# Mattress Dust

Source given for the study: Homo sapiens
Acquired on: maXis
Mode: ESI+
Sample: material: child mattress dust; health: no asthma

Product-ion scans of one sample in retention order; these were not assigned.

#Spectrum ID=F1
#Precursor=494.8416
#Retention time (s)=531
Mass	norm. int.
481.2622	322
479.2442	298
427.2045	746
421.2428	568
413.2831	365
377.2126	433
333.1869	568
289.1632	537
221.1346	237
177.1136	999
144.0777	988
133.0877	776
$$$$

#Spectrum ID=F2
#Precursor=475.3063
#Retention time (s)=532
Mass	norm. int.
475.3066	999
473.3423	227
472.7990	64
472.2980	42
377.2167	21
375.2155	28
333.1870	54
177.1136	30
144.0778	27
133.0882	41
$$$$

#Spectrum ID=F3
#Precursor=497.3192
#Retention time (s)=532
Mass	norm. int.
497.3168	999
495.3558	36
427.2057	38
377.2174	45
221.1322	48
144.0750	33
133.0880	54
$$$$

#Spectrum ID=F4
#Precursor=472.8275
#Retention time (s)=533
Mass	norm. int.
450.2933	274
419.2124	300
377.2136	606
333.1912	999
311.2962	435
233.0653	471
188.1034	324
177.1115	875
166.0913	342
144.0779	668
133.0877	854
$$$$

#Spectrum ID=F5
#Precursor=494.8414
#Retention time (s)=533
Mass	norm. int.
481.2548	517
427.2077	999
377.2105	678
144.0780	744
133.0868	662
$$$$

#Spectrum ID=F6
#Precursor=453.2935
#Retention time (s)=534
Mass	norm. int.
453.2916	999
451.3001	42
450.7853	35
450.2812	32
377.2026	26
333.1878	27
265.1580	33
251.0706	24
177.1100	35
166.0854	37
133.0857	37
$$$$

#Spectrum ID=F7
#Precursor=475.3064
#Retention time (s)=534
Mass	norm. int.
475.3039	999
473.3473	250
472.7954	58
472.2941	44
333.1918	97
311.2988	40
144.0775	63
$$$$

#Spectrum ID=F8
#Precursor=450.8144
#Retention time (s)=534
Mass	norm. int.
377.2167	653
333.1826	600
289.1591	571
277.0948	566
218.0999	614
177.1118	807
144.0718	999
133.0862	975
$$$$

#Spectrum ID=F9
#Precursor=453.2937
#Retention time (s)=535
Mass	norm. int.
453.2931	999
450.2879	66
221.1448	49
177.1141	48
133.0864	48
$$$$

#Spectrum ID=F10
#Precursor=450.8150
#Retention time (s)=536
Mass	norm. int.
377.2152	646
333.1937	999
$$$$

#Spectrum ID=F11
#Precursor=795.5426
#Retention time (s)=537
Mass	norm. int.
795.5444	999
$$$$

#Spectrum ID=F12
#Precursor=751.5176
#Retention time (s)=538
Mass	norm. int.
751.5165	999
$$$$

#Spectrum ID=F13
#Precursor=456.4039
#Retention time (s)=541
Mass	norm. int.
456.4035	215
339.3175	83
338.3110	320
337.3094	999
$$$$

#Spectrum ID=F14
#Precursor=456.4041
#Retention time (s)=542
Mass	norm. int.
456.4037	101
338.3089	202
337.3094	999
$$$$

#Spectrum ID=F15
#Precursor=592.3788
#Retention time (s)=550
Mass	norm. int.
592.3782	999
590.3888	76
589.3829	57
188.0978	45
177.1084	65
133.0847	50
$$$$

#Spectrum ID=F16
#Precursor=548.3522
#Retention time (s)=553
Mass	norm. int.
548.3531	999
546.4039	29
545.8468	43
545.4005	47
251.0837	31
$$$$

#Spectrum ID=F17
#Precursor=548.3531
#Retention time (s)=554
Mass	norm. int.
548.3507	999
144.0752	49
133.0907	51
$$$$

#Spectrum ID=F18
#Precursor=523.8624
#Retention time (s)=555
Mass	norm. int.
377.2105	525
331.1724	338
177.1132	886
166.0938	471
144.0776	699
133.0874	999
97.1008	287
$$$$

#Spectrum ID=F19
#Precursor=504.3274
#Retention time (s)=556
Mass	norm. int.
504.3271	999
502.3551	32
501.8250	48
501.3749	35
501.3248	31
377.2143	36
375.1889	24
333.1924	39
289.1674	33
287.1430	24
188.1058	22
177.1109	36
166.0879	28
144.0785	46
133.0858	33
$$$$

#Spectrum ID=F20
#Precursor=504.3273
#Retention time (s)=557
Mass	norm. int.
504.3260	999
502.3280	28
501.8199	35
501.3609	31
501.3044	41
377.2163	35
333.1885	38
177.1119	46
166.0918	60
144.0762	30
$$$$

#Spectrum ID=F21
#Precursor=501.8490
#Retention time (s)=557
Mass	norm. int.
499.3611	248
377.2167	511
333.1871	793
221.1375	449
177.1136	526
155.0951	476
144.0776	999
133.0894	440
$$$$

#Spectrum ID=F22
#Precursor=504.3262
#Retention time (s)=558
Mass	norm. int.
504.3271	999
501.8109	64
421.2521	49
144.0765	75
133.0880	98
$$$$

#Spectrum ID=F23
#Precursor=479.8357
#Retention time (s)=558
Mass	norm. int.
457.7888	381
422.2417	253
377.2142	358
333.1859	668
289.1698	251
177.1129	999
144.0792	525
133.0874	973
$$$$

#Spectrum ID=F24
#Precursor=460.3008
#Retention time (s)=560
Mass	norm. int.
460.3009	999
458.3074	51
457.7950	62
457.2921	64
378.2231	40
289.1713	38
188.0988	43
177.1112	70
$$$$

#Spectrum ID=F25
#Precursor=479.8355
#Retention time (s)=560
Mass	norm. int.
377.2154	838
177.1116	508
166.0864	555
144.0761	580
133.0864	999
$$$$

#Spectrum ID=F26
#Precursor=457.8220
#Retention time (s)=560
Mass	norm. int.
377.2166	439
333.1890	344
309.2753	999
177.1111	626
144.0763	969
133.0869	410
$$$$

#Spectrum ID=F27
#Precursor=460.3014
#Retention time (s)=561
Mass	norm. int.
460.3002	999
458.2994	75
457.7922	107
$$$$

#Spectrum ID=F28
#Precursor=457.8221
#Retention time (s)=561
Mass	norm. int.
441.3174	299
437.2384	277
377.2156	246
333.1911	496
309.2807	999
177.1160	308
166.0915	328
133.0878	428
$$$$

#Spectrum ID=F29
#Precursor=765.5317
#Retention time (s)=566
Mass	norm. int.
765.5305	999
$$$$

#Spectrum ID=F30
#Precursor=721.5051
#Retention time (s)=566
Mass	norm. int.
721.5035	999
$$$$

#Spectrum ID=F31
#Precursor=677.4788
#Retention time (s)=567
Mass	norm. int.
677.4767	999
$$$$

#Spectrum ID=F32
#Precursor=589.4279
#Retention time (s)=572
Mass	norm. int.
589.4277	999
$$$$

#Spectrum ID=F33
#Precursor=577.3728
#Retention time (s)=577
Mass	norm. int.
577.3730	999
575.4139	67
377.2050	67
177.1134	76
$$$$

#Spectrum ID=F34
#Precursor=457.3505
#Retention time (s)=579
Mass	norm. int.
457.3504	999
340.3285	24
339.3257	127
$$$$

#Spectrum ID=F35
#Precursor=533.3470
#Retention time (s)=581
Mass	norm. int.
533.3464	999
531.3826	72
377.2061	55
333.1891	82
177.1106	92
144.0788	66
133.0857	104
$$$$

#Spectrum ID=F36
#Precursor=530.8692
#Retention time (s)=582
Mass	norm. int.
377.2143	437
188.1022	516
144.0761	999
133.0866	380
$$$$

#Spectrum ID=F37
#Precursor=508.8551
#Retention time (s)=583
Mass	norm. int.
427.3394	691
377.2145	798
221.1345	789
188.1040	500
177.1107	999
144.0761	738
$$$$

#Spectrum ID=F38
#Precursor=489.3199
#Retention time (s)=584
Mass	norm. int.
489.3197	999
333.1842	64
177.1142	75
144.0760	60
133.0868	104
$$$$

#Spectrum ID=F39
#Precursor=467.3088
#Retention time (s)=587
Mass	norm. int.
467.3076	999
177.1109	56
133.0857	56
$$$$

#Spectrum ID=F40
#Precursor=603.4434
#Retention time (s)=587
Mass	norm. int.
603.4443	999
601.4128	32
$$$$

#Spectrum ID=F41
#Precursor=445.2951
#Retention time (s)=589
Mass	norm. int.
445.2954	999
442.7845	231
312.2956	175
311.2932	226
$$$$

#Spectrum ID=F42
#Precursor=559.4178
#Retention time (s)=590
Mass	norm. int.
559.4178	999
$$$$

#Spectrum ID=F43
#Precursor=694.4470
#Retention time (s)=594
Mass	norm. int.
694.4476	999
692.4962	599
691.4949	879
333.1876	48
210.1186	44
166.0922	49
144.0759	74
133.0864	50
$$$$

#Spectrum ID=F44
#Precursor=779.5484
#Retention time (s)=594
Mass	norm. int.
779.5482	999
$$$$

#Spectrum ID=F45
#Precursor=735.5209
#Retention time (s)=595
Mass	norm. int.
735.5204	999
133.0882	15
$$$$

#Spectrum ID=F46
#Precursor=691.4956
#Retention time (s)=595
Mass	norm. int.
691.4952	999
166.0932	40
$$$$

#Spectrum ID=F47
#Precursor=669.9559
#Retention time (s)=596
Mass	norm. int.
210.1147	507
177.1146	578
166.0904	706
144.0778	757
133.0858	999
$$$$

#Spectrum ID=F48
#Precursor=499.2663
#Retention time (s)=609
Mass	norm. int.
499.2663	999
496.8261	36
496.3214	33
142.9397	150
$$$$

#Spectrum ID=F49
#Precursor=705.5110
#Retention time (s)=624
Mass	norm. int.
705.5112	999
$$$$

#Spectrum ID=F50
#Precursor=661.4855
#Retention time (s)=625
Mass	norm. int.
661.4863	999
$$$$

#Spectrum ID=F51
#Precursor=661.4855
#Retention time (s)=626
Mass	norm. int.
661.4859	999
661.0940	10
$$$$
